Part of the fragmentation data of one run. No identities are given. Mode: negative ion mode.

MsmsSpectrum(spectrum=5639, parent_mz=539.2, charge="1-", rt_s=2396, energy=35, peak_mz=[199.1, 359.2, 377.2, 419.3, 449.2, 479.2, 491.4, 493.3, 503.3, 521.2], relInt=[0.078, 0.216, 1.000, 0.093, 0.141, 0.675, 0.393, 0.857, 0.082, 0.093])

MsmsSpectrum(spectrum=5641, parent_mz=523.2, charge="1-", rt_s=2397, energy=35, peak_mz=[201.1, 344.8, 345.5, 361.2, 362.4, 363.2, 405.4, 417.6, 435.1, 465.4, 481.2, 495.2, 506.6, 507.4], relInt=[0.050, 0.060, 0.047, 0.051, 0.150, 1.000, 0.074, 0.044, 0.290, 0.172, 0.043, 0.045, 0.059, 0.093])

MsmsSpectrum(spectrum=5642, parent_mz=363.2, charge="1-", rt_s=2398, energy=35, peak_mz=[161.0, 201.1, 243.0, 273.0, 303.1, 327.2, 345.2], relInt=[0.061, 1.000, 0.052, 0.233, 0.576, 0.058, 0.390])

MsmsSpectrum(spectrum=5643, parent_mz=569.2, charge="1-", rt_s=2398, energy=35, peak_mz=[328.2, 351.2, 371.0, 406.3, 407.1, 479.2, 497.2, 506.4, 509.4, 525.2, 533.4, 549.3, 551.2, 552.5], relInt=[0.064, 0.140, 0.154, 0.087, 0.183, 0.310, 0.129, 0.070, 0.210, 0.129, 0.082, 1.000, 0.221, 0.074])

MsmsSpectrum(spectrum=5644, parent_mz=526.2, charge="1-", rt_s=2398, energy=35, peak_mz=[345.4, 346.4, 363.2, 364.3, 435.4, 436.3, 447.3, 454.3, 464.2, 465.1, 466.1, 496.5, 507.3, 508.3], relInt=[0.223, 0.127, 1.000, 0.965, 0.222, 0.131, 0.055, 0.111, 0.104, 0.108, 0.131, 0.070, 0.226, 0.187])

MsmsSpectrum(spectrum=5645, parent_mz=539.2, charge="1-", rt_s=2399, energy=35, peak_mz=[199.1, 359.2, 377.3, 419.2, 449.3, 479.3, 491.3, 493.4, 503.2, 521.3], relInt=[0.091, 0.293, 1.000, 0.071, 0.283, 0.584, 0.430, 0.901, 0.074, 0.093])

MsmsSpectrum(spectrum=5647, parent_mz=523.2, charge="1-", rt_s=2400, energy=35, peak_mz=[201.1, 345.4, 361.3, 363.2, 435.2, 464.3, 465.3, 507.4], relInt=[0.047, 0.067, 0.043, 1.000, 0.135, 0.062, 0.132, 0.089])

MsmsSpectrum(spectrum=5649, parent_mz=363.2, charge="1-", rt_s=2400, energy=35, peak_mz=[161.1, 201.1, 243.2, 273.2, 303.2, 327.2, 345.2], relInt=[0.047, 1.000, 0.040, 0.194, 0.550, 0.063, 0.385])

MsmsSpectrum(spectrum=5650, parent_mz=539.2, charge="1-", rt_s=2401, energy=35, peak_mz=[199.2, 359.2, 377.3, 419.2, 449.1, 479.2, 491.3, 493.3, 503.2, 521.1], relInt=[0.044, 0.139, 0.563, 0.043, 0.103, 0.313, 0.244, 1.000, 0.042, 0.053])

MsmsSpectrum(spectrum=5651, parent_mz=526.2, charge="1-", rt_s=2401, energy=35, peak_mz=[201.7, 346.3, 361.6, 363.2, 364.2, 365.0, 406.7, 435.4, 436.3, 445.1, 466.3, 490.1, 507.4, 508.3], relInt=[0.084, 0.087, 0.176, 0.761, 1.000, 0.097, 0.079, 0.132, 0.089, 0.166, 0.232, 0.113, 0.295, 0.098])

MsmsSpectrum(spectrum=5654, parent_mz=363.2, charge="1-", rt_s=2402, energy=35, peak_mz=[161.0, 201.1, 243.2, 273.1, 303.1, 327.2, 344.7, 345.3], relInt=[0.049, 1.000, 0.059, 0.219, 0.556, 0.081, 0.048, 0.249])

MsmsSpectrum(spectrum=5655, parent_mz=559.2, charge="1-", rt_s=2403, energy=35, peak_mz=[199.1, 343.1, 360.6, 361.2, 397.1, 402.7, 433.0, 463.2, 469.4, 505.1, 523.2], relInt=[0.093, 0.065, 0.060, 1.000, 0.121, 0.050, 0.073, 0.185, 0.051, 0.122, 0.410])

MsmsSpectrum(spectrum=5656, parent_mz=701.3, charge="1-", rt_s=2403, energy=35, peak_mz=[539.0, 655.4, 683.1], relInt=[0.091, 1.000, 0.078])

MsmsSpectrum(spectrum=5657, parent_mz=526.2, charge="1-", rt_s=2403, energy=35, peak_mz=[334.4, 345.2, 363.4, 364.3, 430.1, 435.3, 436.3, 464.1, 466.4, 480.2, 496.2, 506.3, 507.5, 508.4], relInt=[0.082, 0.091, 0.615, 1.000, 0.047, 0.066, 0.227, 0.122, 0.254, 0.098, 0.080, 0.049, 0.245, 0.312])

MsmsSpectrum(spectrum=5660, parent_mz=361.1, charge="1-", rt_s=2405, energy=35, peak_mz=[155.2, 199.1, 223.1, 241.1, 259.1, 271.0, 301.1, 313.1, 325.2, 331.2, 343.1], relInt=[0.060, 1.000, 0.046, 0.120, 0.071, 0.979, 0.417, 0.054, 0.138, 0.107, 0.251])

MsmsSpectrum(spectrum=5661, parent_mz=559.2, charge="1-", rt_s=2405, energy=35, peak_mz=[199.2, 343.2, 361.2, 397.4, 432.9, 462.9, 505.3, 522.9], relInt=[0.056, 0.041, 1.000, 0.045, 0.073, 0.122, 0.049, 0.385])

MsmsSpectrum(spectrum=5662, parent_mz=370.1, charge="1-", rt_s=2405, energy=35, peak_mz=[323.3, 324.2], relInt=[0.162, 1.000])

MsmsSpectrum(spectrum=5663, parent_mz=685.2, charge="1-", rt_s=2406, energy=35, peak_mz=[199.2, 343.2, 361.1, 403.2, 433.1, 445.3, 463.2, 505.3, 523.2, 565.1, 595.3, 607.3, 625.4, 667.4], relInt=[0.103, 0.278, 0.165, 0.088, 0.051, 0.042, 0.206, 0.072, 1.000, 0.047, 0.141, 0.091, 0.304, 0.101])

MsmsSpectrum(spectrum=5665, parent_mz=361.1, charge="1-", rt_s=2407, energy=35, peak_mz=[155.1, 199.0, 241.2, 259.1, 271.1, 301.2, 313.2, 325.2, 331.2, 343.2], relInt=[0.070, 1.000, 0.110, 0.076, 0.988, 0.452, 0.078, 0.124, 0.110, 0.288])

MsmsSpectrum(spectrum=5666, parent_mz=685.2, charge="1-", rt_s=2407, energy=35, peak_mz=[199.1, 343.2, 361.2, 403.3, 445.1, 463.2, 503.3, 505.3, 523.2, 595.1, 607.4, 625.2, 667.4], relInt=[0.106, 0.315, 0.171, 0.135, 0.055, 0.234, 0.042, 0.092, 1.000, 0.186, 0.097, 0.353, 0.188])

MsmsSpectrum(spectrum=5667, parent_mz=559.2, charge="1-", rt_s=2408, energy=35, peak_mz=[199.0, 343.1, 361.1, 433.0, 462.7, 463.3, 469.3, 505.2, 523.0, 541.3], relInt=[0.049, 0.052, 1.000, 0.113, 0.046, 0.046, 0.051, 0.048, 0.271, 0.042])

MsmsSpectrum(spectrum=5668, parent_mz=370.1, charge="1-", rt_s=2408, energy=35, peak_mz=[323.2, 324.1], relInt=[0.321, 1.000])

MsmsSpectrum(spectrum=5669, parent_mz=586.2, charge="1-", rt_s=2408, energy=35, peak_mz=[199.1, 343.3, 361.2, 433.2, 463.0, 505.2, 523.0], relInt=[0.090, 0.054, 1.000, 0.047, 0.062, 0.061, 0.133])

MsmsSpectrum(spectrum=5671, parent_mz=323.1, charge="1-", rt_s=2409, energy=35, peak_mz=[101.0, 112.9, 125.0, 143.1, 161.0, 179.0, 203.0, 221.1, 233.1, 263.2, 275.1, 277.1, 293.2, 305.1], relInt=[0.225, 0.374, 0.104, 0.277, 1.000, 0.185, 0.131, 0.179, 0.914, 0.075, 0.092, 0.252, 0.089, 0.400])

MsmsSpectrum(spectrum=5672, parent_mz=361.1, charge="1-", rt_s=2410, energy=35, peak_mz=[155.1, 199.0, 223.1, 241.1, 259.2, 271.1, 301.2, 313.1, 325.2, 331.1, 343.1], relInt=[0.084, 1.000, 0.065, 0.141, 0.074, 0.944, 0.501, 0.069, 0.100, 0.129, 0.294])

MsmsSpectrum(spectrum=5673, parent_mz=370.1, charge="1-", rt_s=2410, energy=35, peak_mz=[323.3, 324.2], relInt=[0.149, 1.000])

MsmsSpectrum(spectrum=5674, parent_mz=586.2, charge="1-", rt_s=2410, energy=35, peak_mz=[198.9, 270.7, 343.1, 361.2, 433.1, 463.1, 505.2, 523.2], relInt=[0.102, 0.042, 0.043, 1.000, 0.084, 0.059, 0.058, 0.202])

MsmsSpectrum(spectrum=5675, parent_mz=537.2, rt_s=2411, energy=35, peak_mz=[375.3, 379.3, 417.2, 421.2, 432.4, 447.0, 458.9, 477.0, 489.3, 493.4, 501.1, 507.8, 518.8, 519.5], relInt=[0.187, 0.122, 0.526, 0.147, 0.115, 1.000, 0.100, 0.444, 0.244, 0.142, 0.108, 0.129, 0.098, 0.172])

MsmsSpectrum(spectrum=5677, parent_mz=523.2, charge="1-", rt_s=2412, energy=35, peak_mz=[343.3, 361.2, 403.3, 433.2, 463.3, 505.4], relInt=[0.070, 1.000, 0.071, 0.204, 0.178, 0.069])

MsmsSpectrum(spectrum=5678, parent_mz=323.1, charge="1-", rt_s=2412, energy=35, peak_mz=[101.0, 113.0, 119.0, 125.0, 142.9, 161.0, 179.0, 203.2, 221.0, 233.1, 235.1, 275.1, 277.2, 305.2], relInt=[0.255, 0.292, 0.062, 0.069, 0.274, 1.000, 0.161, 0.133, 0.210, 0.871, 0.079, 0.063, 0.188, 0.337])

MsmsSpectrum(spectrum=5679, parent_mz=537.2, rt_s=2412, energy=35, peak_mz=[195.1, 295.4, 326.3, 327.4, 374.9, 417.1, 429.2, 447.2, 477.2, 489.2, 493.3, 501.1, 507.3, 519.4], relInt=[0.139, 0.127, 0.259, 0.307, 0.378, 0.427, 0.247, 1.000, 0.790, 0.343, 0.130, 0.449, 0.146, 0.703])

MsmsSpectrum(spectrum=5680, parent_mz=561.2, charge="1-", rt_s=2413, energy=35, peak_mz=[201.2, 303.4, 345.1, 361.2, 363.2, 435.3, 465.0, 523.1, 525.0], relInt=[0.100, 0.041, 0.086, 0.281, 1.000, 0.058, 0.109, 0.104, 0.361])

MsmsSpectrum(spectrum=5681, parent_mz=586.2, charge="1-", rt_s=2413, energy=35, peak_mz=[199.1, 343.0, 361.1, 433.2, 462.9, 523.0], relInt=[0.088, 0.053, 1.000, 0.045, 0.063, 0.155])

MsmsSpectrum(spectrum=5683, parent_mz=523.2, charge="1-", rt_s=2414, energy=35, peak_mz=[199.1, 343.2, 361.2, 403.4, 433.3, 463.3, 505.3], relInt=[0.044, 0.070, 1.000, 0.109, 0.169, 0.177, 0.072])

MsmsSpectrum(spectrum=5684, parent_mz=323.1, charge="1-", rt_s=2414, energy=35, peak_mz=[100.9, 112.9, 130.9, 142.9, 161.0, 179.1, 203.0, 221.1, 233.0, 235.1, 263.0, 275.1, 277.1, 305.1], relInt=[0.256, 0.243, 0.058, 0.203, 1.000, 0.139, 0.126, 0.148, 0.665, 0.068, 0.058, 0.057, 0.237, 0.293])

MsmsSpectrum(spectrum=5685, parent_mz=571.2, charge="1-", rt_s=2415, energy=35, peak_mz=[247.4, 391.2, 408.5, 409.2, 448.0, 479.2, 481.1, 499.3, 503.5, 505.2, 526.5, 528.6, 551.1, 553.2], relInt=[0.173, 0.487, 0.184, 0.595, 0.282, 0.439, 0.251, 0.283, 0.328, 0.172, 0.177, 0.230, 0.233, 1.000])

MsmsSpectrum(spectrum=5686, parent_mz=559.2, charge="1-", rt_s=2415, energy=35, peak_mz=[201.0, 361.1, 363.1, 464.8, 495.1, 523.1, 525.1], relInt=[0.077, 0.293, 1.000, 0.063, 0.040, 0.091, 0.323])

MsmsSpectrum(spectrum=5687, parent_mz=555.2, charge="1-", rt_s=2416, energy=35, peak_mz=[375.3, 459.2, 465.2, 509.7, 532.8, 535.4, 537.2], relInt=[1.000, 0.041, 0.059, 0.118, 0.065, 0.050, 0.150])

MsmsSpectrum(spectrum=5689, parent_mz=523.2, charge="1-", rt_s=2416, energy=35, peak_mz=[199.2, 343.3, 361.3, 403.2, 433.3, 463.3, 505.3], relInt=[0.051, 0.053, 1.000, 0.072, 0.155, 0.114, 0.110])

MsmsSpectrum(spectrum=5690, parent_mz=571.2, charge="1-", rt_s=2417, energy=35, peak_mz=[247.0, 267.2, 305.1, 354.2, 389.4, 408.3, 413.2, 479.2, 525.3, 527.2, 535.2, 541.2, 552.7, 553.5], relInt=[0.311, 0.279, 0.371, 0.414, 0.621, 0.442, 0.448, 0.519, 0.387, 0.711, 0.376, 0.399, 0.536, 1.000])

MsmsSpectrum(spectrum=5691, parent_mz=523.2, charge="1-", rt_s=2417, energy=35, peak_mz=[199.0, 200.2, 337.3, 343.4, 361.2, 362.3, 403.6, 433.2, 434.1, 463.2, 464.3, 503.7, 506.1, 506.7], relInt=[0.084, 0.075, 0.046, 0.185, 1.000, 0.818, 0.222, 0.167, 0.283, 0.047, 0.149, 0.047, 0.361, 0.048])

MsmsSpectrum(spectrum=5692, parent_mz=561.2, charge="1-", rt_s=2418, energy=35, peak_mz=[201.1, 273.0, 361.2, 363.1, 434.9, 463.1, 465.0, 523.1, 525.1], relInt=[0.091, 0.041, 0.257, 1.000, 0.059, 0.063, 0.077, 0.088, 0.455])

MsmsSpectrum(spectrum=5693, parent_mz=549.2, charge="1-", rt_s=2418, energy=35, peak_mz=[349.3, 350.3, 369.1, 385.7, 387.2, 429.2, 430.3, 445.2, 459.2, 472.8, 489.4, 503.2, 530.8, 531.5], relInt=[0.303, 0.194, 0.054, 0.116, 0.402, 0.093, 0.102, 0.043, 0.375, 0.082, 0.565, 1.000, 0.077, 0.181])

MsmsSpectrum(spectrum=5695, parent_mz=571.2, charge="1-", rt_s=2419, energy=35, peak_mz=[240.9, 299.2, 344.4, 399.2, 403.7, 409.4, 451.4, 475.3, 481.2, 509.9, 525.1, 527.4, 549.3, 553.2], relInt=[0.418, 0.391, 0.281, 0.292, 0.298, 0.339, 0.438, 0.314, 0.308, 0.336, 0.496, 0.832, 0.280, 1.000])

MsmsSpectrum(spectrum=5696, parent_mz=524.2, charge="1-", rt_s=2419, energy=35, peak_mz=[199.2, 242.1, 316.9, 343.3, 361.2, 362.3, 404.2, 434.2, 446.4, 464.1, 471.2, 484.7, 505.4, 506.1], relInt=[0.104, 0.057, 0.055, 0.062, 0.476, 1.000, 0.162, 0.330, 0.063, 0.248, 0.076, 0.113, 0.111, 0.104])

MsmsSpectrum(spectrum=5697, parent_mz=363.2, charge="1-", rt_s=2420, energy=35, peak_mz=[161.0, 162.1, 201.1, 202.1, 220.2, 272.9, 274.1, 303.1, 304.2, 334.2, 345.2, 346.2], relInt=[0.262, 0.125, 1.000, 0.990, 0.042, 0.047, 0.095, 0.076, 0.238, 0.053, 0.125, 0.291])

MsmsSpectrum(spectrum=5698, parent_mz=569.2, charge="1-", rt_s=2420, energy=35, peak_mz=[389.4, 404.2, 405.4, 407.1, 449.6, 465.7, 478.4, 491.3, 493.2, 509.5, 525.2, 549.2, 551.7, 560.8], relInt=[0.142, 0.085, 0.220, 0.229, 0.119, 0.083, 0.148, 0.090, 0.089, 0.083, 0.117, 1.000, 0.264, 0.160])

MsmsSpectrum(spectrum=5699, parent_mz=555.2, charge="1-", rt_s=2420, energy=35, peak_mz=[375.3, 393.3, 427.4, 467.4, 509.4, 511.4, 527.4, 535.5, 537.3], relInt=[1.000, 0.118, 0.044, 0.056, 0.056, 0.062, 0.053, 0.106, 0.148])

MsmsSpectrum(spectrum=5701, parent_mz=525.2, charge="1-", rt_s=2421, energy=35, peak_mz=[201.0, 345.4, 347.2, 362.3, 363.2, 405.3, 435.2, 465.3, 507.2], relInt=[0.043, 0.114, 0.045, 0.060, 1.000, 0.062, 0.154, 0.284, 0.165])

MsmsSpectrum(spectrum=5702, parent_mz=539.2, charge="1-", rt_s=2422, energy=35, peak_mz=[199.0, 359.2, 377.2, 419.1, 449.2, 479.3, 491.3, 493.2, 503.1, 521.2], relInt=[0.083, 0.278, 0.893, 0.066, 0.251, 0.084, 0.483, 1.000, 0.154, 0.113])

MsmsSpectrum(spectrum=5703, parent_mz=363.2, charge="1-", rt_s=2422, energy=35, peak_mz=[161.0, 162.0, 201.1, 202.2, 219.0, 273.2, 274.1, 303.2, 304.2, 328.3, 334.3, 345.2, 346.3, 347.3], relInt=[0.272, 0.116, 1.000, 0.911, 0.045, 0.070, 0.052, 0.146, 0.199, 0.048, 0.102, 0.258, 0.364, 0.045])

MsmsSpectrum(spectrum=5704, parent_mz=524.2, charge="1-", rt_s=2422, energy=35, peak_mz=[199.1, 200.2, 271.2, 343.5, 344.2, 361.3, 362.2, 434.4, 462.2, 464.1, 480.2, 505.3, 506.4, 507.4], relInt=[0.214, 0.253, 0.115, 0.267, 0.198, 0.921, 1.000, 0.635, 0.132, 0.504, 0.206, 0.135, 0.226, 0.160])

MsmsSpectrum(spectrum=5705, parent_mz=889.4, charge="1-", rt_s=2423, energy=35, peak_mz=[363.2, 501.3, 519.1, 547.5, 600.8, 709.1, 712.2, 717.7, 725.4, 727.5, 741.3, 799.4, 808.3, 871.0], relInt=[0.693, 0.492, 0.593, 0.533, 0.368, 0.688, 0.354, 0.437, 0.544, 0.588, 0.402, 0.410, 0.396, 1.000])

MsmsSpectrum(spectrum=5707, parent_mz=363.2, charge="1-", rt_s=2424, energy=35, peak_mz=[161.0, 201.1, 273.0, 303.1, 345.2], relInt=[0.205, 1.000, 0.082, 0.210, 0.197])

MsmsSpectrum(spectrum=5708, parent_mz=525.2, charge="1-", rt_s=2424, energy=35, peak_mz=[345.4, 347.3, 362.0, 363.2, 405.3, 435.4, 465.3, 507.3], relInt=[0.101, 0.046, 0.093, 1.000, 0.105, 0.101, 0.327, 0.115])

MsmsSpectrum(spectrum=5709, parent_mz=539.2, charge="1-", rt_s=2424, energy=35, peak_mz=[359.3, 377.3, 449.2, 479.0, 491.2, 493.3, 521.2], relInt=[0.042, 0.265, 0.049, 0.042, 0.137, 1.000, 0.059])

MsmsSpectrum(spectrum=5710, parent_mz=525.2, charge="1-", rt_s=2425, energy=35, peak_mz=[345.2, 347.2, 363.3, 364.3, 405.3, 406.3, 435.3, 436.4, 465.2, 466.3, 480.2, 490.2, 507.6, 508.4], relInt=[0.243, 0.064, 0.594, 0.842, 0.224, 0.084, 0.077, 1.000, 0.064, 0.394, 0.074, 0.091, 0.242, 0.264])

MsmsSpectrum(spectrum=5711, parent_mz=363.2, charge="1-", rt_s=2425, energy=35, peak_mz=[161.0, 162.0, 201.2, 202.2, 219.1, 274.0, 303.4, 304.1, 318.0, 328.4, 334.3, 345.3, 346.2, 347.0], relInt=[0.280, 0.085, 0.732, 1.000, 0.041, 0.072, 0.101, 0.450, 0.053, 0.047, 0.191, 0.213, 0.311, 0.102])

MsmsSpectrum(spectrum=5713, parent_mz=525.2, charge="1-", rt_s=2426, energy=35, peak_mz=[201.1, 345.4, 347.3, 363.2, 405.3, 435.4, 465.3, 507.3], relInt=[0.041, 0.081, 0.058, 1.000, 0.118, 0.134, 0.312, 0.185])

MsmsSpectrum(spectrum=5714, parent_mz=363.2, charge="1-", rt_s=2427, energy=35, peak_mz=[161.0, 201.1, 273.1, 303.1, 345.2], relInt=[0.150, 1.000, 0.098, 0.234, 0.173])

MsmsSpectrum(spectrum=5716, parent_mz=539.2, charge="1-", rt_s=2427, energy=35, peak_mz=[359.2, 377.2, 491.4, 493.4], relInt=[0.042, 0.132, 0.083, 1.000])

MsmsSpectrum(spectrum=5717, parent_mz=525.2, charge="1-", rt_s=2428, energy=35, peak_mz=[345.6, 346.2, 363.2, 364.3, 398.5, 405.1, 406.2, 414.3, 436.2, 448.1, 465.2, 466.3, 507.6, 508.3], relInt=[0.262, 0.094, 0.673, 1.000, 0.080, 0.079, 0.164, 0.091, 0.871, 0.113, 0.151, 0.553, 0.292, 0.235])

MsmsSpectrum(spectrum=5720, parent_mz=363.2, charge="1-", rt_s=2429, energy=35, peak_mz=[161.0, 201.1, 273.1, 303.1, 327.3, 345.2], relInt=[0.108, 1.000, 0.139, 0.335, 0.061, 0.150])

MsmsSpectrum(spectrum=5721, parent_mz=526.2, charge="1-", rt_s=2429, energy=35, peak_mz=[317.3, 345.3, 346.4, 363.3, 364.2, 370.3, 405.4, 436.3, 465.3, 466.3, 482.3, 490.5, 507.5, 508.4], relInt=[0.058, 0.161, 0.099, 0.697, 1.000, 0.057, 0.090, 0.688, 0.120, 0.464, 0.084, 0.055, 0.523, 0.367])

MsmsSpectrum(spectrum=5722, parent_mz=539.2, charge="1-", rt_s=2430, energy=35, peak_mz=[492.3, 493.4, 494.4], relInt=[0.071, 0.068, 1.000])

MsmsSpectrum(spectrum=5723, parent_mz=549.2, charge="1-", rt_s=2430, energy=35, peak_mz=[297.4, 349.3, 386.1, 387.2, 405.3, 429.4, 459.2, 486.8, 489.3, 503.3, 504.2, 505.2, 511.0, 531.4], relInt=[0.054, 0.263, 0.107, 0.361, 0.089, 0.130, 0.605, 0.068, 0.392, 1.000, 0.078, 0.158, 0.057, 0.145])

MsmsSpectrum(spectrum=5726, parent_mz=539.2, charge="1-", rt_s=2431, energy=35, peak_mz=[378.0, 493.6, 494.4], relInt=[0.056, 0.248, 1.000])

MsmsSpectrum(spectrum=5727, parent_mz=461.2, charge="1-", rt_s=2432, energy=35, peak_mz=[415.2], relInt=[1.000])

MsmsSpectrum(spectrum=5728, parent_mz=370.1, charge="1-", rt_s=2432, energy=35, peak_mz=[323.2, 324.1], relInt=[0.264, 1.000])

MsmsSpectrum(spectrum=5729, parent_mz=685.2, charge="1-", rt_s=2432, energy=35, peak_mz=[199.1, 301.2, 343.2, 361.2, 403.3, 433.3, 445.2, 463.2, 505.3, 523.2, 565.4, 595.3, 625.2, 667.3], relInt=[0.115, 0.051, 0.282, 0.237, 0.214, 0.052, 0.054, 0.143, 0.189, 1.000, 0.060, 0.186, 0.262, 0.616])

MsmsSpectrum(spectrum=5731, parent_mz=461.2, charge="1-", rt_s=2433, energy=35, peak_mz=[415.2], relInt=[1.000])

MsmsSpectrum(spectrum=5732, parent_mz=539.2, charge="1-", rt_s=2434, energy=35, peak_mz=[377.5, 492.3, 493.4, 494.4], relInt=[0.043, 0.056, 0.303, 1.000])

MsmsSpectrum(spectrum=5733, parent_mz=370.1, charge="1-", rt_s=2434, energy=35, peak_mz=[323.1, 324.2], relInt=[0.281, 1.000])

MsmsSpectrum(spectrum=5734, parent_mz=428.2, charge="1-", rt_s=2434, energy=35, peak_mz=[280.2, 324.1], relInt=[0.464, 1.000])

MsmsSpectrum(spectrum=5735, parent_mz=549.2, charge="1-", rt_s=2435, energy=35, peak_mz=[283.1, 299.2, 349.4, 351.0, 369.2, 387.3, 406.1, 429.0, 459.3, 468.2, 489.3, 503.2, 519.4, 531.3], relInt=[0.083, 0.095, 0.306, 0.207, 0.122, 0.579, 0.079, 0.146, 0.621, 0.080, 0.370, 1.000, 0.083, 0.271])

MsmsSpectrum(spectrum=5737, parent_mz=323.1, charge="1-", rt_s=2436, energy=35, peak_mz=[101.0, 113.0, 125.0, 143.0, 160.9, 179.0, 203.1, 221.1, 233.1, 235.1, 275.0, 277.1, 293.2, 305.2], relInt=[0.203, 0.289, 0.070, 0.233, 1.000, 0.145, 0.149, 0.167, 0.882, 0.105, 0.072, 0.204, 0.067, 0.379])

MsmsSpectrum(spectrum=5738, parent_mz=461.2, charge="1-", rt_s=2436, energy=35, peak_mz=[415.1], relInt=[1.000])

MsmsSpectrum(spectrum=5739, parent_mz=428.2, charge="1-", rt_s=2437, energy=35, peak_mz=[280.2, 324.2], relInt=[0.464, 1.000])

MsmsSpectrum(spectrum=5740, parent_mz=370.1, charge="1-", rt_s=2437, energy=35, peak_mz=[323.1, 324.2], relInt=[0.359, 1.000])

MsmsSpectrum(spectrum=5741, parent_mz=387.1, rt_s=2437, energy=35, peak_mz=[225.1, 251.1, 267.2, 285.3, 297.2, 323.2, 327.2, 339.3, 341.1, 342.4, 343.2, 357.1, 367.2, 369.0], relInt=[0.411, 0.063, 0.041, 0.056, 0.351, 0.058, 0.248, 0.046, 1.000, 0.091, 0.100, 0.079, 0.049, 0.135])

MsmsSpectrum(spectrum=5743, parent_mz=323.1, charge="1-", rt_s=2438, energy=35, peak_mz=[100.9, 113.0, 124.9, 143.0, 160.9, 179.0, 203.0, 221.1, 233.1, 263.1, 275.2, 277.1, 293.1, 305.1], relInt=[0.197, 0.333, 0.079, 0.235, 1.000, 0.181, 0.158, 0.169, 0.879, 0.068, 0.075, 0.195, 0.060, 0.348])

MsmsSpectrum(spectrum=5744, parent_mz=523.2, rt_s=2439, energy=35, peak_mz=[199.2, 341.1, 343.2, 361.2, 403.3, 433.2, 463.3, 505.2], relInt=[0.157, 0.042, 0.158, 1.000, 0.049, 0.174, 0.272, 0.199])

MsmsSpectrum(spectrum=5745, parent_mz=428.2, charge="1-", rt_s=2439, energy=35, peak_mz=[280.1, 324.1], relInt=[0.483, 1.000])

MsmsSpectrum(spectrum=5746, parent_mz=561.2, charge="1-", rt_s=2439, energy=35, peak_mz=[201.0, 345.1, 361.2, 363.2, 434.8, 465.0, 507.1, 524.4, 525.1], relInt=[0.157, 0.042, 0.110, 1.000, 0.051, 0.121, 0.053, 0.046, 0.401])

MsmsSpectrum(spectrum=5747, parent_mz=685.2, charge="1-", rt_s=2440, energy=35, peak_mz=[199.0, 301.0, 343.1, 361.2, 403.2, 463.2, 485.3, 503.4, 505.2, 523.3, 565.3, 595.3, 625.3, 667.3], relInt=[0.160, 0.080, 0.180, 0.269, 0.266, 0.130, 0.060, 0.133, 0.216, 1.000, 0.106, 0.232, 0.237, 0.583])

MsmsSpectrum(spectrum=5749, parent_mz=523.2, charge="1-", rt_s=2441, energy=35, peak_mz=[155.1, 199.0, 271.0, 341.3, 343.3, 361.3, 403.4, 433.3, 463.1, 479.4, 505.4], relInt=[0.049, 0.245, 0.043, 0.053, 0.152, 1.000, 0.046, 0.249, 0.267, 0.063, 0.221])

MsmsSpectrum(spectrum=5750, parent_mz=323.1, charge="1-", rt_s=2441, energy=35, peak_mz=[101.0, 113.0, 131.0, 142.9, 160.9, 179.0, 197.1, 203.0, 221.1, 233.1, 275.1, 277.1, 293.2, 305.1], relInt=[0.207, 0.257, 0.062, 0.205, 1.000, 0.117, 0.060, 0.086, 0.149, 0.582, 0.082, 0.133, 0.055, 0.319])

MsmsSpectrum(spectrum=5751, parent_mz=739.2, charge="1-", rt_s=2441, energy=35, peak_mz=[255.1, 257.2, 284.1, 285.1, 309.2, 326.3, 327.2, 339.2, 351.3, 393.3, 473.3, 557.3, 575.2, 593.3], relInt=[0.251, 0.118, 0.690, 0.713, 0.056, 0.061, 0.190, 0.058, 0.061, 0.353, 0.159, 0.083, 1.000, 0.322])

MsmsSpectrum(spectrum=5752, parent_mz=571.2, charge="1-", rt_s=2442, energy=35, peak_mz=[247.0, 349.3, 357.3, 388.3, 393.1, 409.3, 479.0, 481.2, 482.2, 490.2, 509.4, 525.6, 553.3, 557.8], relInt=[0.258, 0.230, 0.293, 0.582, 0.379, 0.497, 0.404, 0.688, 0.228, 0.303, 0.259, 0.491, 1.000, 0.197])

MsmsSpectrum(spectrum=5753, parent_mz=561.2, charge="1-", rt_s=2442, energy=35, peak_mz=[201.1, 345.2, 363.2, 435.3, 464.9, 517.4, 525.1], relInt=[0.083, 0.061, 1.000, 0.053, 0.094, 0.042, 0.303])

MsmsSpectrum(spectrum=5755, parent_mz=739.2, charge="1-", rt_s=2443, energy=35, peak_mz=[255.1, 257.2, 283.2, 284.1, 285.1, 309.2, 327.1, 339.2, 351.1, 357.2, 393.2, 473.2, 575.2, 593.2], relInt=[0.247, 0.098, 0.062, 0.703, 0.722, 0.050, 0.206, 0.078, 0.084, 0.048, 0.323, 0.106, 1.000, 0.261])

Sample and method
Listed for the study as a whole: food metagenome, blank sample
Mass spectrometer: LTQ-FT (Thermo Fisher Scientific)
Sample: food: Honey; organism: food metagenome
Data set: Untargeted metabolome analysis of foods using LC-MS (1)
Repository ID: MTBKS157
